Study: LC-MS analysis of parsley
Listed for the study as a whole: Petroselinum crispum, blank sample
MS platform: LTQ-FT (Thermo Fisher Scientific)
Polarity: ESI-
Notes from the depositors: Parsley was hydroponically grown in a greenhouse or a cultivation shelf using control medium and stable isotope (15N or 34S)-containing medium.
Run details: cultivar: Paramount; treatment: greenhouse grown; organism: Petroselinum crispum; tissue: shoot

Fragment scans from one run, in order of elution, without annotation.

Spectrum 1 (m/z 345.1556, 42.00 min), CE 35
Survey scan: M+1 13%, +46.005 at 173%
183.0424, 1000
160.9331, 591
159.0475, 50
112.9105, 82
101.0369, 39

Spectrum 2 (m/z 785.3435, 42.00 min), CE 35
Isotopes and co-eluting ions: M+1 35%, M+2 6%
767.3872, 308
753.4488, 88
741.2849, 1000
737.1409, 73
724.7742, 62
699.1426, 89
695.3750, 133
663.5859, 94
623.3005, 150
621.3620, 80
609.1359, 612
447.2053, 224
439.2087, 135
356.8577, 71
327.1680, 116
299.1781, 58
285.2026, 94
284.0511, 83

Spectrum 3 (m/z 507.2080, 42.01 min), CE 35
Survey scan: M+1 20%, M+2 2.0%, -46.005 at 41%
491.2233, 188
490.5342, 31
465.2444, 141
463.1303, 1000
461.2118, 40
447.2123, 35
347.3117, 113

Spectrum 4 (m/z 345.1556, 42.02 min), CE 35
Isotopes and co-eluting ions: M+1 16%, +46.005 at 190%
183.0864, 1000
160.9272, 582
158.9843, 56
142.9501, 30
113.0593, 74
100.9686, 36

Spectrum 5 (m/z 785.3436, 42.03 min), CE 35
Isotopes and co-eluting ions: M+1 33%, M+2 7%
767.4920, 277
741.3773, 1000
737.3620, 80
728.1547, 92
699.3340, 155
697.5196, 66
695.2896, 136
690.2183, 104
664.6031, 86
623.3047, 82
609.2855, 490
597.4299, 83
447.1837, 250
439.2371, 131
357.2356, 102
327.1317, 140
299.1973, 195
285.1075, 108

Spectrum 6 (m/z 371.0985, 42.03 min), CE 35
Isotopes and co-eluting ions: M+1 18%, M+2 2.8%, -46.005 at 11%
353.1277, 37
249.0579, 1000
231.0989, 55
209.1136, 86

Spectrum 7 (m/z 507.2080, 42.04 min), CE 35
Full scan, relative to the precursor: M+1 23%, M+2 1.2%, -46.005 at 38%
491.2025, 251
465.1888, 142
463.3099, 1000
449.3245, 55
447.1003, 39
347.2544, 205
329.1723, 36

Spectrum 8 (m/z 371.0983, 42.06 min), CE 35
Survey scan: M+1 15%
353.2248, 34
249.0596, 1000
231.0241, 53
209.1353, 71

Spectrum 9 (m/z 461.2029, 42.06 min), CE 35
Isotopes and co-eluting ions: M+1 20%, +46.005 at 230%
443.1718, 228
417.1554, 239
415.1581, 781
373.1559, 66
367.1593, 941
329.1416, 797
311.0057, 132
299.0523, 138
293.0873, 1000
281.0743, 45
250.9221, 126
235.0843, 273
233.0875, 277
220.8320, 123
191.0424, 305
161.0992, 229
149.0267, 545
142.9835, 49

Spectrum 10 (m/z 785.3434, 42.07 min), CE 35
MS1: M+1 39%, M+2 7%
767.3451, 91
741.2037, 1000
737.3630, 34
725.1752, 39
699.1955, 35
664.4315, 77
623.2618, 109
609.3100, 175
605.1013, 50
447.0571, 93
439.1981, 36
438.1785, 40
327.1010, 34
284.9970, 56

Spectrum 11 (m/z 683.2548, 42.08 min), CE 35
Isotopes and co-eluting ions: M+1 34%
665.3923, 176
664.2816, 47
623.4205, 76
621.4525, 52
521.2363, 40
507.3291, 1000
506.4948, 134
489.4266, 44

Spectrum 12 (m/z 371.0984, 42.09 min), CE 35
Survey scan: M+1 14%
249.0546, 1000
231.1276, 55
209.1414, 58

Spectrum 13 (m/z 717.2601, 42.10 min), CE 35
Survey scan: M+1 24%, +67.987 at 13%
699.3654, 746
698.3892, 1000
673.3627, 553
655.0872, 210
627.4304, 189
625.9760, 162
623.2931, 183
617.2740, 160
555.3487, 348
554.7021, 291
541.2582, 343
540.4947, 346
537.3279, 329
492.2177, 225
491.3023, 192
378.4227, 392
376.7485, 240
331.2549, 192

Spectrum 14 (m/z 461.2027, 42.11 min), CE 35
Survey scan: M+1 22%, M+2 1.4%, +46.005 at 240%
443.3111, 163
417.2249, 205
415.1366, 456
413.1942, 62
373.0768, 65
367.1384, 884
329.2260, 603
311.0190, 59
299.2478, 132
293.1206, 1000
250.8722, 68
235.1150, 284
233.0953, 342
221.0325, 42
190.9792, 178
160.9141, 269
148.8960, 381
143.0863, 43

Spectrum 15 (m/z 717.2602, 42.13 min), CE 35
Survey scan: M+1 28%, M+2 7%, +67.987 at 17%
707.8670, 197
699.2651, 924
698.3174, 1000
686.3980, 136
681.2722, 272
673.3488, 471
555.0375, 610
553.2809, 178
541.5489, 230
540.3206, 276
537.2588, 256
441.1234, 140
423.0233, 160
417.3267, 186
414.3173, 143
400.1929, 170
378.3790, 356
377.4302, 154

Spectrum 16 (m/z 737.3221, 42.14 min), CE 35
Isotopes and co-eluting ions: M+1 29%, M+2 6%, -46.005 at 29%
719.3196, 1000
717.4542, 263
695.2974, 382
693.3553, 524
677.3231, 590
675.2682, 201
650.4045, 282
649.3563, 365
647.2432, 389
645.2106, 820
575.2211, 796
561.2886, 948
489.0645, 200
487.1444, 260
339.2561, 669
327.1177, 680
324.0762, 251
309.2025, 219

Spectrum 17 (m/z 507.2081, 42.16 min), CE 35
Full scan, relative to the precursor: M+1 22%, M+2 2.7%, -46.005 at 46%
489.2494, 55
461.3058, 1000

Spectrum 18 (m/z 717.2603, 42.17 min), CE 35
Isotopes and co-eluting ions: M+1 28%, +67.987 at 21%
699.3119, 239
698.3643, 1000
694.8701, 271
673.4170, 504
672.5884, 379
671.4841, 176
656.4097, 197
642.9473, 211
619.2539, 228
581.1901, 142
556.4198, 146
555.2670, 242
554.3558, 159
541.7598, 273
540.6414, 286
417.2927, 182
399.2684, 211
378.3193, 188

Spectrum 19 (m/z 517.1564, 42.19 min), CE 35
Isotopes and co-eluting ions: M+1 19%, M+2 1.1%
500.1989, 763
499.2751, 63
474.1935, 1000
473.1761, 153
460.2925, 140
418.1741, 209
417.1844, 85
400.1779, 561
399.3132, 283

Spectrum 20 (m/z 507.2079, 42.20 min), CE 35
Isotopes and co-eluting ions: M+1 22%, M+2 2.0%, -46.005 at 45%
461.2705, 1000

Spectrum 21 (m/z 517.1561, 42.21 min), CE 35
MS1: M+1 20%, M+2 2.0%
500.1895, 822
499.3996, 150
474.1801, 1000
473.3594, 358
460.2325, 133
459.1542, 45
418.2158, 234
417.1494, 109
400.2599, 706
399.1420, 274

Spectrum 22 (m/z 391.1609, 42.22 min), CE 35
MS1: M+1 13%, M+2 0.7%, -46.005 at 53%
375.3042, 288
347.0555, 125
311.0169, 57
293.1335, 138
281.0714, 57
260.9395, 124
250.7664, 131
231.1956, 133
221.1902, 118
191.0809, 306
178.8434, 64
160.8444, 92
148.8907, 1000
143.0288, 104
130.9323, 165
125.1516, 33
112.9980, 56

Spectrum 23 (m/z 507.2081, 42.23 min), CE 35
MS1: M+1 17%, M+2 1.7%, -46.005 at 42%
489.3247, 255
487.1412, 48
461.1931, 1000
419.0768, 56
345.1857, 134
331.2635, 41
175.0243, 31

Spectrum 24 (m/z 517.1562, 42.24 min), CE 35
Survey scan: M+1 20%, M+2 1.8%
500.3071, 691
499.2811, 399
474.2081, 1000
473.1544, 651
460.2037, 93
459.2489, 71
418.3188, 179
417.1962, 205
400.2402, 560
399.1534, 526

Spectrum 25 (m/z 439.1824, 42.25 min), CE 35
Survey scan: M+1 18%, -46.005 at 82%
422.4084, 303
421.2066, 501
420.2469, 823
409.4061, 105
396.2221, 71
394.8960, 118
393.0632, 714
379.3607, 76
371.0713, 180
361.2011, 104
321.2441, 99
317.8520, 95
307.2466, 1000
293.0765, 128
265.0985, 91
263.1515, 269
234.2489, 62
137.1567, 120

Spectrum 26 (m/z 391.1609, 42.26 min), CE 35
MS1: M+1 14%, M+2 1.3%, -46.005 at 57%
376.3156, 57
373.2821, 1000
345.1698, 549
271.1884, 505

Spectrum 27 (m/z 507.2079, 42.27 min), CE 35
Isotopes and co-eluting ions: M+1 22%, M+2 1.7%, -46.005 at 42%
490.2304, 89
462.1781, 1000
421.2377, 74
347.3086, 40

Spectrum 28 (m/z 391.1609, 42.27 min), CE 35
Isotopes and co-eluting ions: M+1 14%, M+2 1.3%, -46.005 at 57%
378.2805, 250
375.1031, 440
374.3693, 371
357.3848, 221
319.0259, 110
310.9718, 201
305.2299, 124
273.3430, 149
260.9216, 165
249.0088, 191
231.2665, 431
220.9314, 90
213.9554, 94
213.0474, 318
191.1187, 412
185.1846, 115
148.9548, 1000
142.9542, 284

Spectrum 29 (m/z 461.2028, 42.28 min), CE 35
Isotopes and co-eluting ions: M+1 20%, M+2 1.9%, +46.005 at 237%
445.2140, 122
417.3535, 219
368.3205, 148
331.1027, 688
330.3116, 148
301.2380, 308
295.1273, 140
294.1833, 129
293.0799, 463
283.1454, 624
250.9968, 118
233.0881, 181
220.7594, 107
191.1061, 498
178.8739, 144
161.0569, 129
148.9472, 1000
142.9984, 85

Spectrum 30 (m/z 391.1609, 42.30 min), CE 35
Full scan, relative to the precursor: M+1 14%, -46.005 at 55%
376.1334, 65
373.2511, 945
347.2772, 39
345.1852, 307
317.2245, 42
271.1741, 1000
228.8280, 47
